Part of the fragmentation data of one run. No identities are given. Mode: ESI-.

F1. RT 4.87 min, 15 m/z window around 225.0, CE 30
-----
102.99  89
118.97  49
130.98  88
132.98  56
150.94  50
160.98  49
166.99  61
168.95  54
176.96  59
178.93  338
180.96  150
188.97  110
194.98  191
196.94  1000
197.94  63
202.99  50
204.95  49
224.94  107
-----

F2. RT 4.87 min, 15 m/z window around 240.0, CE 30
-----
74.99  191
89.01  205
102.99  807
117.00  209
118.96  194
130.98  847
132.98  225
146.96  514
174.95  309
176.96  236
178.93  290
188.97  386
190.97  311
196.94  1000
204.95  477
210.96  598
216.97  665
218.97  461
-----

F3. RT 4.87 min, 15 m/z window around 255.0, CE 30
-----
102.99  884
104.99  143
117.00  407
118.96  215
130.98  1000
131.98  154
132.98  362
146.96  592
158.98  209
160.98  160
174.96  316
188.97  143
204.95  241
206.95  124
220.93  228
230.98  131
232.95  319
255.23  170
-----

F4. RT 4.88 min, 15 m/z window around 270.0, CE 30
-----
61.99  56
102.99  156
104.99  71
117.00  96
118.96  324
121.03  48
130.98  370
132.98  349
134.04  76
146.96  1000
158.98  165
160.98  143
174.96  480
192.93  88
206.95  62
220.93  211
234.94  50
248.92  255
-----

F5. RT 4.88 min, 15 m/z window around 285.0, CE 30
-----
102.99  79
118.96  184
130.98  311
131.98  61
132.98  231
146.96  1000
158.98  177
160.98  133
174.95  711
220.93  66
248.92  68
276.92  74
-----

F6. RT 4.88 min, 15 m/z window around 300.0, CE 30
-----
118.96  157
146.96  1000
174.95  668
220.93  32
297.24  35
-----

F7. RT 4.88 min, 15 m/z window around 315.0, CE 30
-----
61.99  457
118.96  204
137.02  314
146.96  618
150.95  337
163.95  102
174.95  485
178.95  153
183.01  597
191.95  251
220.93  160
236.91  512
264.90  314
280.90  114
309.05  120
311.04  113
311.17  1000
312.17  202
-----

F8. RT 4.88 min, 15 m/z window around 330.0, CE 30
-----
87.01  83
118.97  93
146.96  191
161.02  131
174.96  77
183.01  713
184.02  73
220.93  118
236.91  172
250.92  88
262.94  142
264.90  98
264.94  86
278.92  114
306.91  120
318.93  92
325.18  1000
326.19  220
-----

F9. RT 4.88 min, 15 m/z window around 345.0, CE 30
-----
118.96  169
146.96  540
174.96  267
180.97  404
183.01  925
220.93  495
238.94  351
248.92  217
250.92  278
266.93  447
278.92  442
282.93  232
306.91  335
310.92  626
322.89  209
334.91  214
339.20  1000
340.20  238
-----

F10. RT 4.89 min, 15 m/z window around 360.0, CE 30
-----
118.96  310
130.98  265
146.96  1000
174.95  437
196.94  285
204.95  267
206.95  242
220.93  408
236.91  419
250.92  227
264.90  503
266.90  249
278.92  619
294.90  260
306.91  666
322.89  359
326.90  406
334.91  504
-----

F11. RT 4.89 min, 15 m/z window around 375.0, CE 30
-----
102.99  235
130.98  392
146.96  1000
174.96  769
204.95  210
210.07  375
216.97  271
220.93  196
232.95  187
250.92  206
264.90  239
278.92  343
294.90  373
306.91  407
322.89  270
334.91  408
350.89  221
362.91  188
-----

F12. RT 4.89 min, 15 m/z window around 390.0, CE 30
-----
102.99  240
118.96  276
130.98  370
132.98  243
146.96  1000
160.98  130
174.95  820
204.95  222
220.93  247
232.95  531
234.94  169
248.92  177
260.94  377
276.92  129
294.90  231
322.89  198
350.89  228
378.88  147
-----

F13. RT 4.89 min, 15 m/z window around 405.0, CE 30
-----
91.76  43
102.99  44
118.96  134
130.98  150
132.98  130
146.96  1000
158.98  74
160.98  137
164.93  46
174.95  771
192.93  47
220.93  165
234.94  42
248.92  260
274.96  42
276.92  281
288.94  38
378.88  45
-----

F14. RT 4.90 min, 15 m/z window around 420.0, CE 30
-----
118.96  96
130.98  121
132.98  113
146.96  1000
158.98  81
160.98  136
174.95  833
220.93  70
248.92  62
276.92  129
288.94  34
304.91  91
338.89  33
356.90  49
366.88  69
394.88  56
406.88  34
-----

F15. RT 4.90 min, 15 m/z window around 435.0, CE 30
-----
57.03  30
118.96  87
146.96  1000
174.95  965
175.96  37
236.91  34
264.90  62
304.91  178
310.87  40
350.89  46
354.86  64
382.86  123
400.87  40
410.85  96
434.87  53
-----

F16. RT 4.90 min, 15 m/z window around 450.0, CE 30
-----
87.01  171
118.96  502
146.96  1000
174.96  618
236.91  292
264.90  635
280.89  154
310.87  250
324.89  299
326.90  163
328.89  194
338.87  196
354.86  168
366.87  250
382.86  279
410.85  181
424.87  154
426.85  186
-----

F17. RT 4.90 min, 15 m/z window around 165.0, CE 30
-----
68.99  679
83.01  56
86.99  39
90.97  91
102.99  465
103.99  74
104.99  394
118.96  890
130.98  540
131.98  96
132.98  1000
136.93  79
136.97  32
146.96  401
154.95  32
160.98  44
-----

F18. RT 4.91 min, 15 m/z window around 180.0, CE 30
-----
118.96  553
146.96  1000
150.95  37
174.95  63
-----

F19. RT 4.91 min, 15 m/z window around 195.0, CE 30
-----
61.99  268
118.97  42
147.03  1000
148.03  86
150.94  126
154.95  61
159.03  270
160.98  109
168.95  205
168.96  268
172.04  101
173.05  443
174.05  65
178.93  118
180.96  44
182.98  58
189.07  523
190.07  74
-----

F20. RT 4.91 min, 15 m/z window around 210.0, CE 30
-----
102.99  31
118.96  48
134.96  95
144.01  184
152.97  142
154.97  37
160.98  36
162.95  103
174.99  31
180.96  1000
181.97  193
182.96  209
188.97  58
196.94  57
197.99  102
204.03  177
207.01  33
208.96  65
-----

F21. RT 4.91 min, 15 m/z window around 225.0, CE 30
-----
94.98  45
102.99  73
130.98  79
132.98  44
160.98  48
166.99  68
168.95  62
174.99  41
176.96  57
178.93  305
180.96  156
188.97  135
194.98  219
196.94  1000
197.94  54
198.94  52
202.99  43
224.94  114
-----

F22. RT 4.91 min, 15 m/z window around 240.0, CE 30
-----
74.99  171
89.01  155
102.99  754
117.00  179
118.96  196
130.98  806
132.98  196
146.96  466
174.96  221
176.96  256
178.93  267
188.97  339
190.97  290
196.94  1000
204.95  415
210.96  513
216.97  536
218.97  440
-----

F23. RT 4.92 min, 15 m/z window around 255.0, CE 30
-----
102.99  756
117.00  360
118.96  180
130.98  1000
131.98  139
132.98  313
146.96  548
158.98  182
160.98  121
174.95  314
188.97  156
204.95  174
214.99  111
220.93  197
230.98  169
232.95  353
250.14  113
255.23  132
-----

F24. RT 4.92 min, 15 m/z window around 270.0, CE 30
-----
102.99  182
104.98  59
117.00  85
118.96  340
127.11  55
130.98  444
131.98  60
132.98  346
134.04  91
146.96  1000
158.98  173
160.98  152
174.95  498
192.93  95
206.95  59
220.93  244
234.94  57
248.92  219
-----

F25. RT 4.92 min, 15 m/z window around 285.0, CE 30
-----
102.99  88
118.96  179
130.98  345
131.98  40
132.98  236
146.96  1000
147.96  37
158.98  162
160.98  149
174.96  746
220.93  74
248.92  65
276.92  80
-----

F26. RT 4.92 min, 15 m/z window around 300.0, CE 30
-----
118.96  161
146.96  1000
174.95  708
-----

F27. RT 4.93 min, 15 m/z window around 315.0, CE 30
-----
61.99  336
118.96  136
137.02  309
146.96  660
150.95  286
174.95  354
178.95  201
180.97  106
183.01  562
191.95  160
220.93  178
236.91  418
264.90  292
309.05  150
310.92  98
311.04  113
311.17  1000
312.17  218
-----

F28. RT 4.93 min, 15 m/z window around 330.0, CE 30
-----
87.01  64
132.98  67
146.96  152
161.02  99
174.95  76
183.01  662
236.91  161
262.94  107
264.90  81
264.94  64
278.92  105
290.94  63
306.91  64
318.93  81
323.08  138
325.08  90
325.18  1000
326.19  225
-----

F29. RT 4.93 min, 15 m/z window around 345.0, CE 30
-----
118.96  194
146.96  573
174.95  298
180.96  435
183.01  715
220.93  419
238.94  277
248.92  224
266.93  528
278.92  488
282.93  240
294.90  179
306.91  380
310.92  666
322.89  176
334.91  206
339.20  1000
340.20  234
-----

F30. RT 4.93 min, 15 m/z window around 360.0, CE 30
-----
118.96  260
130.98  271
132.98  217
146.96  1000
174.96  586
196.94  283
204.95  344
220.93  438
236.91  612
250.92  281
264.90  535
266.90  272
278.92  435
294.90  353
306.91  538
310.92  260
326.90  502
334.91  554
-----

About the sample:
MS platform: Thermo Q Exactive Orbitrap
Study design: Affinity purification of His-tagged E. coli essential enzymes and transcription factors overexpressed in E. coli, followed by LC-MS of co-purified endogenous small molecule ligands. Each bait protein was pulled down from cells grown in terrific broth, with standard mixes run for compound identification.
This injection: material: small molecule standard mixes; run type: standard; method: negative ion mode, C18 reversed phase; sample source: standards (STD); pulldowngroup: standards
Data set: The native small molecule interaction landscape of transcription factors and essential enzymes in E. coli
